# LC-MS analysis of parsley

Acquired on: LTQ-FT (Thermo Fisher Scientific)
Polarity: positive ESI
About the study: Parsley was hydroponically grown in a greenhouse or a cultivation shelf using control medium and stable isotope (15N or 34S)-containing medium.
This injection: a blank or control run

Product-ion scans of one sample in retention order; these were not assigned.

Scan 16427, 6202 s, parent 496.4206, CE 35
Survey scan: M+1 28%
mz,intensity
244.1002,80
281.3375,77
283.1947,411
286.1685,105
302.2532,72
314.2907,85
350.2210,106
364.2215,77
368.4305,83
376.3746,68
425.0827,63
426.2556,91
437.5202,142
439.1670,147
440.3441,999
450.1668,80
450.9359,82
464.6885,232
465.5273,76
477.8977,251
478.5235,806
479.4428,63

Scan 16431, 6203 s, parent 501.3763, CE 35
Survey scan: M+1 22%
mz,intensity
248.1726,15
251.1681,25
305.1779,999
306.1716,23
342.4186,24
377.3414,14
411.4606,17
419.4318,22
425.4165,42
427.3141,34
441.4180,21
443.1259,51
444.9750,15
451.0286,17
454.7114,27
455.6536,40
457.3745,31
458.5018,14
473.4421,18
482.7110,154
483.5856,93
484.5709,26

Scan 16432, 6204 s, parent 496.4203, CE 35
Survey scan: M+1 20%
mz,intensity
182.0573,96
183.8966,91
242.1309,78
243.1540,101
283.2381,999
306.3795,71
316.2001,134
326.2468,70
380.2643,94
384.4248,72
400.3347,77
406.4762,70
436.3555,236
438.3331,103
439.5101,248
440.2963,862
450.1727,203
451.4547,468
452.4043,75
465.3935,129
478.2188,903
479.2404,440

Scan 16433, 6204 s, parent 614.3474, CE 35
mz,intensity
269.1498,88
306.0466,111
308.3627,146
309.3210,104
367.2985,91
371.3286,163
408.4188,109
483.3555,109
509.7049,144
532.4297,237
550.1959,415
553.5253,231
555.4799,147
567.7852,999
568.5775,460
569.6033,166
577.5715,173
581.7388,178
585.6968,101
595.4998,915
596.3370,680
597.3517,322

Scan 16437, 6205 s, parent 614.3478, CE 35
mz,intensity
330.2208,111
370.8535,236
372.3663,218
393.0375,95
411.4785,101
413.2976,75
432.9720,128
464.3173,129
479.1790,91
509.5842,272
510.5148,85
550.5370,175
553.5043,235
567.5081,723
568.4307,660
569.3636,78
577.6523,101
581.4637,83
582.3665,88
595.6647,999
596.5110,599
597.4789,162

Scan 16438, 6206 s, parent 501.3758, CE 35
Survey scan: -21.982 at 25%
mz,intensity
164.9028,36
237.1849,24
265.2015,26
303.2067,41
305.2615,999
306.2832,100
319.2100,54
329.1567,35
371.3829,23
392.0489,31
397.3195,24
441.2617,57
443.4757,36
451.1015,23
455.2693,125
456.2073,39
457.5550,78
465.8832,23
471.4293,46
482.8656,126
490.2336,22
495.0296,27

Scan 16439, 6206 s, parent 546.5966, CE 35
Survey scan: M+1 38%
mz,intensity
296.3668,999
297.3284,134
349.2917,15
350.3870,22
441.1136,12
447.0695,21
472.4276,15
483.4569,17
487.4513,12
488.4221,10
497.0639,11
500.2076,17
501.2628,26
511.2497,12
515.0861,12
528.7086,95
529.5505,33

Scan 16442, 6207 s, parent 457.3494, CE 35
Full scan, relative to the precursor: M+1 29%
mz,intensity
181.1361,23
207.1999,67
210.9471,24
243.0912,22
261.1258,999
262.1303,91
263.1441,27
267.2680,38
301.2792,36
315.2602,114
316.7986,51
331.4057,23
345.3091,24
369.3536,27
393.1997,98
397.1876,58
401.4941,23
411.3800,89
412.3320,75
425.3455,54
439.3701,187
440.2521,40

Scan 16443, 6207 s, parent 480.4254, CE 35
mz,intensity
151.0695,11
177.0364,18
195.0712,12
239.1706,999
283.2310,10
293.1566,39
416.9423,70
420.3386,11
435.2406,217
448.3532,21
449.3355,15
461.5606,37
462.4460,61

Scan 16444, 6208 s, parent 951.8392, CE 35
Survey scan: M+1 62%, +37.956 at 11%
mz,intensity
431.1155,71
433.4227,48
625.5727,44
640.0057,80
642.7214,33
669.4351,45
685.2739,39
697.5928,48
723.1771,43
751.6303,35
815.6330,30
851.3146,38
869.3886,38
892.6046,53
894.1639,42
905.2678,30
907.1487,33
932.8106,77
933.5847,41
934.3022,85
935.5350,360
936.1555,999

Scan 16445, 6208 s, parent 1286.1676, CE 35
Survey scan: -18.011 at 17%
mz,intensity
410.2771,223
507.5596,137
648.6987,190
686.5068,266
693.5259,120
713.6555,232
743.8167,129
745.5705,127
785.5802,148
976.0493,444
1006.1410,999
1007.3333,169
1008.2090,181
1008.9021,332
1014.8197,121
1088.8401,240
1107.3141,322
1172.1708,309
1229.0005,267
1255.8702,217
1257.4683,192
1270.1500,127

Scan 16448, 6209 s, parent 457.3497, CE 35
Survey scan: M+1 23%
mz,intensity
183.2094,20
207.0704,48
219.1535,38
261.1456,999
262.2719,64
315.3707,57
331.2232,43
337.3407,18
341.3120,19
383.0013,26
393.2171,59
397.3914,63
401.6626,26
406.7517,34
410.8009,55
411.5045,24
412.6991,27
415.4821,17
426.1978,33
429.5011,31
438.3842,86
439.4818,190

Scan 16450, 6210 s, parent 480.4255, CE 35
mz,intensity
149.1196,10
177.0247,25
239.1649,999
293.1701,54
417.0256,125
434.5086,40
435.2031,206
449.3707,17
461.5661,20

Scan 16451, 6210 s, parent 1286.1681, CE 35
mz,intensity
477.5387,190
655.7168,269
695.8528,145
766.4223,173
814.8037,416
861.9285,151
916.3094,420
918.0385,186
962.6317,184
1005.9943,999
1006.9655,677
1034.2067,154
1036.2261,159
1065.6461,293
1071.8760,207
1087.9315,389
1199.5826,148
1217.2065,169
1228.1953,151
1243.9800,360
1251.2506,147
1270.4019,260

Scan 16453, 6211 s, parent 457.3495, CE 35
mz,intensity
207.1052,83
261.1348,999
262.1525,80
309.3304,25
315.2126,114
325.1897,24
331.2256,51
340.3467,22
345.3644,22
369.2224,29
383.3100,25
385.1980,36
393.3098,24
401.3074,54
407.2669,24
411.2880,125
412.0300,20
421.4696,33
425.4238,23
429.3109,21
439.0922,229
440.1852,30

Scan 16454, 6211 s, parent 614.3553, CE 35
mz,intensity
268.9885,92
283.1612,164
335.4064,89
351.6598,82
371.3629,173
372.2872,84
441.5005,86
453.3331,90
465.5588,135
509.4655,217
510.3785,112
514.4805,102
550.3816,338
553.5535,195
555.3658,277
567.5569,863
568.4688,779
569.4324,81
582.3843,167
583.4155,80
595.5624,999
596.4532,617

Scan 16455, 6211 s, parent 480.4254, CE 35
mz,intensity
149.0549,11
177.0405,22
195.0378,15
239.1293,999
293.0858,49
416.9679,124
434.4546,44
435.2763,226
448.0351,17
449.2761,23
461.5517,39
462.4576,37
463.4615,15

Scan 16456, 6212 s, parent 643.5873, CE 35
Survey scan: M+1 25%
mz,intensity
312.3787,215
313.1897,104
327.2672,191
331.3911,117
336.6999,205
389.4340,181
449.4194,92
555.5384,75
562.4072,88
580.5451,143
583.7784,132
585.5159,309
586.3653,96
597.5107,93
598.3311,154
599.5189,167
601.5521,142
608.4756,80
612.5228,72
625.7335,999
626.5397,563
627.5728,330

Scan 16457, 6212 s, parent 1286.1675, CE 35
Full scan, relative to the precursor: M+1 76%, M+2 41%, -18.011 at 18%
mz,intensity
683.5497,480
719.9155,474
835.9243,363
977.2245,386
989.8737,510
994.0283,423
1005.1976,432
1006.4275,933
1007.1820,999
1007.9596,865
1033.7239,504
1069.2635,332
1090.6687,511
1140.2783,438
1170.4917,457
1202.8544,780
1215.7473,617
1241.9980,796
1243.8181,454
1261.8115,433
1270.0967,821
1271.4276,415

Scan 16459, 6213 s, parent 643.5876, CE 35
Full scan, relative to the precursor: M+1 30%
mz,intensity
221.0675,101
273.2595,90
281.2120,112
331.3883,82
335.3969,708
336.3610,151
389.3055,99
415.1500,253
432.8842,133
447.4980,83
509.5150,117
555.3981,76
561.4375,130
579.3030,169
583.6561,84
585.7126,210
593.6653,140
597.1921,474
611.0745,95
624.4971,554
625.5051,999
626.6453,128

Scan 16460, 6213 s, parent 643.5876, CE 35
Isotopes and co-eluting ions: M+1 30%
mz,intensity
286.9918,89
288.0911,88
312.3610,444
327.3403,351
331.3811,186
335.3805,174
389.4291,258
393.3831,83
434.0566,117
459.4266,87
581.5184,119
583.6972,127
585.6725,217
586.6210,89
597.7614,145
598.6343,113
599.4423,165
607.6638,90
617.6911,108
625.5840,666
626.4561,999
627.3912,199

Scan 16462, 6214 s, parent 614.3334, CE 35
mz,intensity
331.3499,230
371.2900,150
372.2855,224
464.1482,91
474.8698,102
509.5254,225
510.4557,124
532.7563,140
550.3578,336
552.6290,108
553.5122,133
555.4412,206
556.5327,107
564.4866,178
567.5338,656
568.4324,503
569.2603,114
577.5403,150
582.3587,95
595.6315,999
596.4763,652
597.3648,97

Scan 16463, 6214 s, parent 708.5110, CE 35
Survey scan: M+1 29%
mz,intensity
281.2680,245
343.3109,186
377.3913,315
394.2200,367
416.3463,233
419.4970,194
463.7885,222
505.5039,317
525.3740,233
533.5768,267
541.4166,372
550.6249,271
552.6133,202
648.8378,203
661.9838,235
662.8201,276
673.9863,246
680.6502,238
685.1360,350
689.9259,999
690.8541,670
691.7774,545

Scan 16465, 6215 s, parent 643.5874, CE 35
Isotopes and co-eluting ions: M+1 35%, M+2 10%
mz,intensity
221.2808,87
273.1952,100
287.0219,114
309.3360,113
312.2928,416
331.2545,139
389.4000,203
415.3109,194
429.4513,107
432.9714,161
509.5556,127
555.4453,95
579.4250,142
581.1868,84
583.5720,133
584.6140,109
585.5723,185
596.6708,208
597.5020,330
624.7657,913
625.5021,999
626.5994,139

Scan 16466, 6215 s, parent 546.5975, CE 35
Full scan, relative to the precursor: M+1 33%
mz,intensity
296.3616,999
349.1742,18
350.3054,19
488.6653,14
500.1282,10
528.4380,34
546.5942,14

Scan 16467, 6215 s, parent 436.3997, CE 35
mz,intensity
127.0380,11
133.0770,28
149.0340,12
151.1689,12
177.0531,23
195.0487,999
239.1326,80
240.2320,14
265.1118,11
279.0356,11
296.2877,27
355.2422,18
373.3732,16
390.2394,55
391.1145,400
393.3647,12
400.0911,12
404.9823,63
417.3100,42
418.3633,93
419.3671,18

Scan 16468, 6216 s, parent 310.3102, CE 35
mz,intensity
94.9571,31
97.0171,32
109.0796,38
111.0106,40
114.0242,26
123.1022,24
125.0240,26
128.1447,26
135.1390,61
137.1389,26
139.1502,33
149.1286,70
156.0669,32
163.1780,56
170.0846,36
179.2078,30
184.1086,40
212.1911,52
226.1791,52
240.2313,62
254.2764,33
293.3234,999

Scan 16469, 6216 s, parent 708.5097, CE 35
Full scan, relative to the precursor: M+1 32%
mz,intensity
410.1321,686
448.8415,335
453.2793,369
462.4577,264
465.5091,353
525.1820,340
533.8929,252
558.7230,272
575.1342,299
595.0646,254
649.5323,465
661.7574,347
662.9402,914
663.6132,999
665.0096,342
671.9754,343
676.9989,635
689.3515,401
689.9641,487
690.7681,627
691.8550,411
693.8837,389

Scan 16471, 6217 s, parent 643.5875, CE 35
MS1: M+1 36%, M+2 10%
mz,intensity
221.0710,111
273.1029,72
287.0346,88
312.3818,588
389.4559,232
415.3702,198
432.4748,71
451.4810,75
509.6047,132
567.7870,82
575.4786,92
579.5541,73
581.6280,80
583.6057,108
585.5023,174
596.5086,168
597.4340,420
607.3820,92
611.2557,109
624.7206,522
625.3983,999
626.0335,129

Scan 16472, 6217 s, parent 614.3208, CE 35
mz,intensity
282.3450,97
284.2899,196
367.3042,94
371.3111,147
463.2635,91
464.2836,107
491.4683,135
509.5632,173
510.5836,115
526.5721,105
532.5389,136
550.3466,142
553.7460,358
555.7841,115
567.6265,982
568.5266,615
569.5655,105
578.6122,119
585.6147,125
595.4788,999
596.5049,994
597.3304,92

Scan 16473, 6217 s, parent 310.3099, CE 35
mz,intensity
95.0560,47
97.0546,30
109.0547,39
111.0583,32
123.0694,40
135.0488,56
142.0667,31
149.0878,91
163.1768,71
170.1375,42
177.2125,49
179.1397,31
184.1552,40
191.1274,44
198.0935,39
205.1444,35
212.2051,53
226.2505,55
240.2084,78
254.2333,57
275.3015,768
293.3115,999

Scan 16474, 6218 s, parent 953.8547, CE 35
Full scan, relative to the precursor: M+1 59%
mz,intensity
431.4597,39
625.2629,36
626.9246,42
639.9232,33
671.8887,167
672.8422,38
683.4493,61
697.7255,97
698.7568,152
699.6772,55
701.1254,56
753.5261,66
805.7215,44
865.6343,37
889.2772,39
894.0021,37
894.8567,38
907.4750,64
935.9040,173
936.8503,999
937.9849,132
953.8546,778

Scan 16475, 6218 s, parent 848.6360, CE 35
mz,intensity
313.1659,290
509.6916,732
567.7402,999
593.6523,251
617.5061,211
635.4495,316
637.7162,204
687.9127,203
713.7491,398
761.4446,213
768.0441,200
786.6758,399
788.0644,208
789.2484,294
799.2623,198
801.9437,919
803.1389,317
803.8183,592
805.9315,244
812.2239,230
830.0406,620
831.4092,763

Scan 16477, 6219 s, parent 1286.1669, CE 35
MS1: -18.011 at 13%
mz,intensity
856.2660,599
915.5431,767
944.7490,566
1007.1921,327
1027.7111,439
1110.9286,302
1118.1633,962
1127.2477,577
1130.0093,338
1169.7869,427
1187.2025,619
1197.9983,492
1219.9441,346
1225.9160,320
1227.2131,750
1235.6775,918
1242.1874,699
1249.7888,716
1253.7959,605
1266.8579,814
1268.0795,999
1269.0400,787

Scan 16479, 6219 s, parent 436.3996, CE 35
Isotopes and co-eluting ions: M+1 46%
mz,intensity
126.9609,19
133.0061,29
148.9059,20
151.0550,14
176.9987,25
186.2219,19
195.1447,999
239.2309,52
240.1628,14
296.3574,31
337.3940,10
355.3620,13
372.8498,12
377.3478,13
386.8418,13
390.4795,49
391.1148,425
400.4651,15
405.1080,52
417.3788,46
418.3761,93
419.3600,32

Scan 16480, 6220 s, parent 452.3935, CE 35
mz,intensity
149.0297,16
239.1907,451
279.0911,37
379.0836,13
389.1781,42
391.4726,11
402.9532,10
405.4302,19
406.4864,45
407.3390,58
417.3710,13
421.4131,46
433.3594,66
435.0134,999

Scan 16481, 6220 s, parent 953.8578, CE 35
mz,intensity
432.1336,87
585.3796,76
661.6232,78
671.7132,382
697.6611,183
698.5334,135
699.3713,111
702.6662,120
703.3373,70
778.7733,76
864.3345,83
892.5704,77
893.9446,183
894.8117,141
896.0947,88
909.0286,117
918.0588,82
921.7426,88
935.1688,312
936.3212,622
937.0718,999
938.0557,302

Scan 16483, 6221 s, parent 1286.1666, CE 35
mz,intensity
581.2335,289
861.9403,238
938.2354,474
986.6733,402
990.1630,230
991.8959,287
1003.9277,793
1004.7756,465
1006.1941,360
1007.9365,604
1032.7012,417
1034.4889,297
1054.5588,406
1085.8647,476
1173.9521,520
1188.1179,253
1224.8538,999
1229.6204,506
1242.1338,507
1251.1689,923
1254.1313,263
1268.5074,738

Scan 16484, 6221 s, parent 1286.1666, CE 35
mz,intensity
553.2939,171
710.3643,292
769.7969,473
915.8138,491
917.4664,266
973.9895,223
1003.6626,373
1005.6481,325
1008.0498,202
1010.1987,267
1034.8977,196
1049.5464,266
1077.9974,431
1182.9535,356
1215.7163,231
1236.1792,297
1240.4410,157
1250.4181,209
1252.0535,321
1264.0266,338
1268.3014,999
1269.5955,279

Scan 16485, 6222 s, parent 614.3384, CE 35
mz,intensity
371.2894,137
372.2705,160
395.8026,114
441.3444,119
474.7390,140
509.5992,365
510.7853,161
524.6592,134
525.5910,163
532.3874,111
550.5598,168
553.6049,143
554.7079,116
555.4894,128
567.6869,999
568.5026,469
569.6751,167
577.5386,194
582.1107,206
595.5410,779
596.5128,518
597.5536,161

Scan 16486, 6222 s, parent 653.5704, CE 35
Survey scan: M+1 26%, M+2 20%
mz,intensity
201.1182,154
313.1423,173
355.3771,100
369.1882,122
371.2375,267
373.3448,115
382.9421,85
389.1530,142
401.3536,264
406.4598,118
553.2935,138
561.6103,91
571.4161,131
589.5809,164
603.4380,88
607.2822,279
617.4725,179
620.6497,289
621.5414,206
634.6343,538
635.6071,999
636.7723,98

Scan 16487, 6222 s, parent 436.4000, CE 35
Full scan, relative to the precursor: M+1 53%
mz,intensity
127.0853,11
133.0245,28
149.1084,14
151.1202,15
177.1611,24
186.1524,23
195.0493,999
239.0951,68
240.0872,17
354.7907,13
377.4325,12
378.4390,15
391.2108,343
404.4661,17
405.2146,40
417.5098,39
418.3946,84
419.1977,30

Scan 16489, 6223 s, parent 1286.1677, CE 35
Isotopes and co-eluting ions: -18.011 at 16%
mz,intensity
683.7714,360
850.6521,634
916.7755,689
928.6305,322
964.4528,378
973.4263,698
976.0359,869
1006.0878,470
1007.8086,617
1024.6979,373
1031.8246,323
1036.6990,538
1078.2842,330
1150.0632,503
1190.1733,518
1195.7957,416
1229.7596,489
1236.8860,388
1242.0286,454
1251.5771,999
1260.4724,334
1268.4036,817

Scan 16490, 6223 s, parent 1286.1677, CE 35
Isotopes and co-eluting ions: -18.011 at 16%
mz,intensity
568.6061,228
646.8882,241
843.0688,191
859.7997,256
891.3208,408
906.6816,999
923.1000,597
955.7517,462
960.1709,337
990.0664,419
1007.0458,604
1078.0795,605
1089.5725,228
1098.4065,302
1113.5809,630
1127.1331,332
1127.7893,580
1142.2146,256
1154.1233,458
1228.7621,451
1257.6595,247
1268.5493,483

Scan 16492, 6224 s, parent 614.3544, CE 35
mz,intensity
286.9096,80
307.3683,543
329.9258,136
331.3207,87
371.3511,157
464.1981,205
509.6179,166
511.4734,105
532.6283,114
539.5436,86
553.6395,182
564.5770,162
565.4104,89
567.6332,786
568.4537,409
569.4043,109
577.6949,80
578.8428,167
582.0007,131
595.5646,977
596.4460,999
597.4120,96

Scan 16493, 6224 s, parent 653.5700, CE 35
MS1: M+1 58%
mz,intensity
215.1185,187
229.0464,132
255.1656,123
313.2692,255
355.4187,200
369.4378,191
371.2910,202
373.2398,127
383.3687,999
389.3286,134
401.2244,502
406.7845,171
589.5623,430
593.4391,148
594.9230,158
603.5085,138
607.3206,503
616.6918,232
621.3328,344
634.7761,984
635.5827,785
636.6174,218

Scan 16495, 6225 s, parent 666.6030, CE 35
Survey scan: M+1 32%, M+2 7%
mz,intensity
198.9083,123
311.2763,278
336.1223,216
344.3419,142
413.2560,103
435.3530,107
473.0269,179
509.3654,370
559.9340,194
569.6138,152
605.4095,171
621.5847,245
623.5887,110
625.6170,766
631.3889,105
632.6554,98
635.6306,94
637.7626,102
639.8310,199
648.5814,274
649.5996,999
650.7424,111

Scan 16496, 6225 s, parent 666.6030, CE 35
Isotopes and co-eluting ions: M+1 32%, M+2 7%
mz,intensity
311.1027,135
341.0819,153
382.3976,131
387.4363,119
416.9191,151
436.4521,129
495.3176,151
510.7162,217
565.7578,312
580.5616,164
583.1077,116
608.4050,189
622.2568,148
623.6113,999
625.4780,403
627.8586,141
632.7255,143
640.6287,273
641.9542,122
649.9792,513
650.6517,473
651.9062,284

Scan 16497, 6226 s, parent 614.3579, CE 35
mz,intensity
327.2095,84
360.4179,95
371.1810,145
372.3799,111
421.5055,84
483.5561,92
497.5016,90
509.6568,154
514.7737,83
525.2924,110
526.7000,100
532.4158,144
549.9904,214
553.6061,123
567.5433,884
568.4799,999
569.4853,130
577.6374,90
578.7979,96
595.5720,950
596.4694,820
597.4235,121

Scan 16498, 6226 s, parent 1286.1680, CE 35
mz,intensity
627.3947,370
737.7416,187
743.6408,514
801.8082,304
820.0884,248
887.7695,200
899.0178,154
929.0907,183
961.8685,167
978.0388,190
989.5223,217
1006.0033,999
1008.9470,363
1031.3265,167
1034.2662,160
1044.8478,181
1078.4117,158
1085.6066,159
1174.2231,289
1194.7142,137
1227.3131,233
1269.2263,565

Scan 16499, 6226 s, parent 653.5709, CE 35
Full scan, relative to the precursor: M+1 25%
mz,intensity
201.0965,155
215.0772,210
254.8100,177
309.2184,144
312.8851,179
369.3973,110
371.1870,267
383.3352,592
389.4338,180
401.4412,233
481.4232,139
547.6047,108
589.4756,327
599.8572,135
603.4219,204
607.4649,350
616.9460,146
620.9642,203
621.5738,430
634.7296,999
635.7299,962
636.8371,170

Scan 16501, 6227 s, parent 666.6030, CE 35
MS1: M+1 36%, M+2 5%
mz,intensity
224.1875,98
353.3984,74
364.7673,108
377.3961,105
385.4455,110
393.3444,226
398.0548,106
417.2244,140
451.4354,66
469.5276,92
509.5707,270
542.3726,64
549.5938,155
559.4133,90
611.5311,148
621.7191,388
623.2844,268
625.6401,487
642.5267,120
649.2944,999
649.9104,263
650.8460,215

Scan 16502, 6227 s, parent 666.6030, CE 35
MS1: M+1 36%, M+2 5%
mz,intensity
189.1018,225
227.2154,194
311.3265,151
390.2481,151
457.3500,223
494.1288,169
510.5427,235
516.2985,208
552.2676,158
611.6272,169
614.0883,190
623.5179,984
624.5312,390
625.5342,216
632.6381,199
640.6978,336
643.3787,349
649.6884,524
650.7016,999
651.5501,180
652.3963,210
659.3583,258

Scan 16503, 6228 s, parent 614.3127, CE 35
mz,intensity
288.2674,116
333.3930,94
371.2469,189
372.3796,291
373.3336,116
393.3500,94
404.4583,92
411.3596,127
525.0632,180
550.3708,158
553.6084,101
555.5677,220
564.5975,123
567.7085,702
568.4078,320
569.4969,165
577.5530,133
582.2898,119
585.8055,154
595.5378,999
596.4129,662
597.4962,161

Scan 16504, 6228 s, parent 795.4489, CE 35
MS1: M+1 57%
mz,intensity
269.1161,28
277.2474,22
295.2452,41
322.9393,31
423.4060,168
469.3806,488
477.4931,84
495.3867,523
523.3126,412
549.4705,455
595.4363,26
603.4769,21
613.5590,120
647.5709,26
695.4844,64
716.8095,22
735.4594,31
737.7315,27
749.5781,999
776.8132,59
777.4566,26
778.1553,21

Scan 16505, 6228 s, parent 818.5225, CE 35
mz,intensity
301.3146,366
327.2324,675
373.1625,195
428.7163,201
501.2915,393
505.4460,352
527.2175,455
547.7178,194
563.4837,509
565.4399,383
585.2263,234
673.8339,201
679.5322,293
729.7354,363
758.1402,623
759.7269,812
771.6121,749
772.3606,267
781.8140,261
787.3986,193
799.5771,983
800.7020,999

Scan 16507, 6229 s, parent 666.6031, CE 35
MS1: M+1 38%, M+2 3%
mz,intensity
283.1664,80
336.1718,81
341.2296,87
381.4418,276
390.2156,87
396.2631,107
403.3094,83
427.3947,83
461.1985,93
466.4514,101
481.0220,104
492.6508,83
523.8723,186
534.5148,94
545.1896,180
596.9467,157
608.4645,113
609.9420,140
623.7269,83
639.8839,155
647.9223,686
648.6398,999

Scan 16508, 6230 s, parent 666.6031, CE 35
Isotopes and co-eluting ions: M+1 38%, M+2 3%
mz,intensity
311.3287,340
334.2545,161
353.2291,227
451.7034,212
493.8185,150
495.3970,345
510.9399,195
535.6339,206
549.5042,178
550.7226,175
551.5184,249
577.1505,219
607.4837,170
609.7123,185
611.4965,170
621.5379,222
623.0679,150
625.5246,820
635.8665,290
648.9698,999
649.6169,922
650.4458,386

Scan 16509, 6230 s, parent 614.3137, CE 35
mz,intensity
287.2326,139
307.3126,751
308.3105,165
371.3458,472
372.3167,182
467.3987,127
509.4612,365
523.5466,183
525.5879,177
532.5921,351
550.2894,460
553.5983,479
554.7225,121
555.6936,189
559.7250,145
567.5363,822
568.5060,617
577.5861,155
578.6189,133
582.0551,143
595.4122,999
596.4885,935

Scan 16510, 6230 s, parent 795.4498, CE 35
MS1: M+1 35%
mz,intensity
269.2089,64
317.3522,20
323.2431,48
371.4280,28
423.3519,130
433.4604,20
469.2859,592
477.4146,52
495.4724,586
511.7302,18
523.4209,353
529.8226,22
549.4029,343
613.5078,59
695.5755,41
734.6724,18
736.5046,45
737.8438,25
745.5043,17
749.5378,999
776.7531,37
777.6375,28

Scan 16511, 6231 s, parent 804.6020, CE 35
mz,intensity
301.0854,353
351.3657,193
357.4135,187
501.3171,726
527.4645,323
549.6176,178
551.9406,220
591.3122,397
599.5303,190
617.7070,195
729.6122,258
730.5730,210
741.6677,220
743.7859,298
747.6414,188
753.6745,193
757.8204,511
760.2303,175
774.7531,265
785.6727,999
786.7118,903
787.7245,527

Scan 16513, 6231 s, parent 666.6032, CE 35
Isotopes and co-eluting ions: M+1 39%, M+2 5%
mz,intensity
324.2737,126
348.3192,108
407.7551,55
410.2343,77
464.5630,51
478.5099,88
493.6508,48
507.5407,61
510.8460,126
606.6407,172
607.4182,55
609.6223,110
610.4073,91
620.3818,81
621.5577,226
622.6096,167
627.0060,91
630.9017,75
638.3626,50
647.6588,381
648.6419,999
649.5679,64

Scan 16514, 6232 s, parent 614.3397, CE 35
mz,intensity
283.3368,152
331.1528,136
371.2325,88
465.2599,106
467.6718,84
521.1759,92
525.4350,125
526.5804,85
532.1418,91
539.3052,144
550.2352,300
551.2708,122
553.5748,207
555.5266,95
567.6426,870
568.4522,418
569.5536,208
577.6242,123
578.7549,127
595.5833,999
596.4625,583
597.6047,155
